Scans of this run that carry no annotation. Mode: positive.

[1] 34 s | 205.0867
s > 30 %	90.9761,205.0842
w ≤ 10 %	105.0028,131.0844,135.0800,145.0641,145.1004,159.0798,159.1162,163.0753,163.1108,177.0536,177.0898,177.1263,187.0384,187.0745,187.1114,194.9433

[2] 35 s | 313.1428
s > 30 %	234.9600
m 10–30 %	90.9759,216.9492,252.9708,313.1434
w ≤ 10 %	120.9815,176.9622,182.9016,198.9415,200.9128,206.9666,211.1115,257.9754,267.1379,274.8813,277.0091,285.1128,295.1331

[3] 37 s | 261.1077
s > 30 %	261.1039
w ≤ 10 %	167.0805,202.0944,213.0862,217.1335,225.0862,243.1132,246.0836

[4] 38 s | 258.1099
s > 30 %	258.1089
w ≤ 10 %	214.0415

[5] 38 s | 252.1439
s > 30 %	178.0857,192.1013,224.1153,234.1113
m 10–30 %	104.1061,136.0619,234.1306,234.1497

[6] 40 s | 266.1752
s > 30 %	266.1754
w ≤ 10 %	248.1280

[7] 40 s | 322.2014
s > 30 %	322.1641,322.1995
m 10–30 %	321.1826
w ≤ 10 %	321.1446,321.2218,322.0700,322.1273,322.2351,322.2726

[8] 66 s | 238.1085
s > 30 %	178.0856,238.1063
w ≤ 10 %	124.0752,138.0547,147.0632,164.0696,178.0482,192.0640,192.1000,194.0797,194.1167,206.0806,210.0742,210.0916,210.1108,220.0589,220.0958,220.1325

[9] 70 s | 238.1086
s > 30 %	178.0856,238.1062
w ≤ 10 %	124.0754,148.0753,160.0681,164.0701,178.0485,192.0649,192.1000,194.0810,206.0804,210.0746,220.0588,220.0959,220.1326

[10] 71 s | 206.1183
s > 30 %	206.1168
w ≤ 10 %	118.0854,146.0591,150.0542,160.0749,162.0905,164.0696,178.0487,178.0844,178.1216,188.0686,188.1053

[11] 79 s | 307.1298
s > 30 %	263.1743,307.1275
w ≤ 10 %	162.0908,180.1013,227.1517,245.1282,245.1637,261.0850,261.1197,263.1028,263.1367,275.1362,279.0967,279.1322,289.0801,289.1167,289.1518,290.1018

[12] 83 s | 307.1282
s > 30 %	263.1744,307.1296
m 10–30 %	289.1183
w ≤ 10 %	162.0908,180.1012,227.1538,245.1278,245.1637,261.0911,261.1245,262.1067,263.1393,275.1395,279.1002,279.1336,289.0818,289.1526,290.1036

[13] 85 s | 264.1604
s > 30 %	144.0649,264.1582
m 10–30 %	190.0704
w ≤ 10 %	103.0384,134.0805,172.0597,204.1014,218.0793,218.1171,220.1333,232.0959,236.0909,246.0739,246.1114,246.1488,247.1071

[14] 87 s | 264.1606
s > 30 %	144.0649,264.1582
m 10–30 %	190.0703
w ≤ 10 %	103.0383,134.0806,172.0597,218.0804,218.1151,236.0907,246.0754,246.1118,246.1485

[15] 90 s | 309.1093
s > 30 %	309.1074
m 10–30 %	291.0967
w ≤ 10 %	124.1112,246.0751,247.1074,249.0873,249.1227,263.1017,263.1372,265.1180,265.1548,273.0859,273.1217,277.1165,281.1129,291.1325,292.0812,292.1143

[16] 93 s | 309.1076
s > 30 %	309.1100
m 10–30 %	291.0990
w ≤ 10 %	180.1031,220.0983,245.0946,247.1067,249.0892,263.1037,264.0874,265.1177,265.1567,273.0866,273.1244,281.1158,291.0664,291.1349,292.0832,292.1195

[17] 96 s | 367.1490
s > 30 %	229.0965,230.0803,247.1070,332.1111,349.1022,367.1505
m 10–30 %	144.0801,156.0802,188.0701,202.0854,205.0970,258.1110,276.1218,314.1007,321.1067,331.1280,349.1394,350.1220

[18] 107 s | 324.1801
s > 30 %	307.1288,324.1807
m 10–30 %	279.0982,279.1333,289.1178,307.0931
w ≤ 10 %	261.1248,262.1070,263.1017,263.1381,265.1190,280.1158,281.1857,289.0815,290.1026,307.1661,308.1128,310.1510

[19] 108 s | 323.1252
s > 30 %	323.1230
m 10–30 %	305.1122
w ≤ 10 %	243.1403,259.1089,261.1223,261.1474,262.1065,263.1011,277.0818,277.1170,278.1007,279.1331,287.1020,291.0965,295.1286,305.0764,305.1487,306.0945

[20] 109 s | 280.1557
s > 30 %	280.1537
w ≤ 10 %	150.0774,163.0866,164.0709,206.0818,216.1013,220.0971,234.0728,234.1115,235.1095,244.0954,248.0916,252.1241,262.0686,262.1043,262.1411,262.1819,263.0969

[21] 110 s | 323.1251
s > 30 %	323.1228
m 10–30 %	305.1119
w ≤ 10 %	175.1181,243.1391,259.1098,261.1219,261.1479,263.1009,277.1169,278.0989,279.1327,287.1009,291.0963,291.1310,295.1300,305.0763,305.1487,306.0962

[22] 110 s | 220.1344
s > 30 %	220.1320
w ≤ 10 %	164.0697,174.0895,192.0640,192.0998,202.0835,202.1206

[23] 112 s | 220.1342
s > 30 %	220.1322
w ≤ 10 %	90.0544,174.0901,192.0640,192.1003,202.0854,202.1069,202.1205

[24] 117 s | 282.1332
s > 30 %	282.1343
m 10–30 %	236.1272
w ≤ 10 %	74.0231,149.0956,151.0748,160.0756,178.0855,191.1062,194.1169,218.0807,218.1159,222.1116,224.0911,236.0935,240.1216,246.1115,264.0849,264.1210

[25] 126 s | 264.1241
s > 30 %	264.1219
m 10–30 %	246.1114
w ≤ 10 %	85.0248,85.0299,103.0226,121.0332,190.0867,205.0523,218.0798,218.1171,220.0960,220.1315,228.1011,232.0960,236.0891,246.0773,246.1490,247.1051

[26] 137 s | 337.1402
s > 30 %	337.1419
m 10–30 %	319.1306
w ≤ 10 %	205.0972,261.1223,273.1248,274.1057,275.1382,277.1174,291.0993,291.1352,292.1157,293.1514,301.1204,305.1125,309.1469,319.0938,319.1674,320.1141

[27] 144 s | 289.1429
s > 30 %	271.0705
m 10–30 %	111.0435
w ≤ 10 %	83.0486,133.1009,159.0798,171.0804,187.0746,205.0849,227.0810,245.0926,245.1279,245.1646,257.1273,261.1249,271.0341,271.1066,271.1323,272.0730

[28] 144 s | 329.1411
s > 30 %	269.1197,329.1425
w ≤ 10 %	75.0258,119.0850,133.1006,151.1111,161.0956,177.1263,179.1061,195.1377,203.1057,209.0987,221.1166,227.1093,243.1406,255.0511,285.1508,287.1288

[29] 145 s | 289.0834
s > 30 %	271.0705,289.0835
w ≤ 10 %	111.0436,188.0702,227.0813,245.0912,245.1638,257.1277,261.1240,271.0189,271.0339,271.0455,271.1062,272.0726

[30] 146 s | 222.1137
s > 30 %	204.1012,222.1115
m 10–30 %	176.1064
w ≤ 10 %	148.0751,150.0907,162.0541,162.0908,166.0493,176.0691,178.0856,178.1218,180.0646,190.0492,194.0442,194.0805,194.1161,204.0649,204.1364

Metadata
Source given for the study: environmental samples
Mass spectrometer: LTQ Orbitrap Elite
Study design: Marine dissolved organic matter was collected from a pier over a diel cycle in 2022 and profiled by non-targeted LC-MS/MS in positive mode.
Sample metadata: method: positive mode DDA LC-MS/MS, LTQ Orbitrap Elite; extract: PPL solid-phase extraction; material: seawater dissolved organic matter; setting: coastal pier, diel sampling
Title: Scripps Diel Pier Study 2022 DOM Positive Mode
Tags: DOM, Non-targeted LC-MS/MS, marine, diel
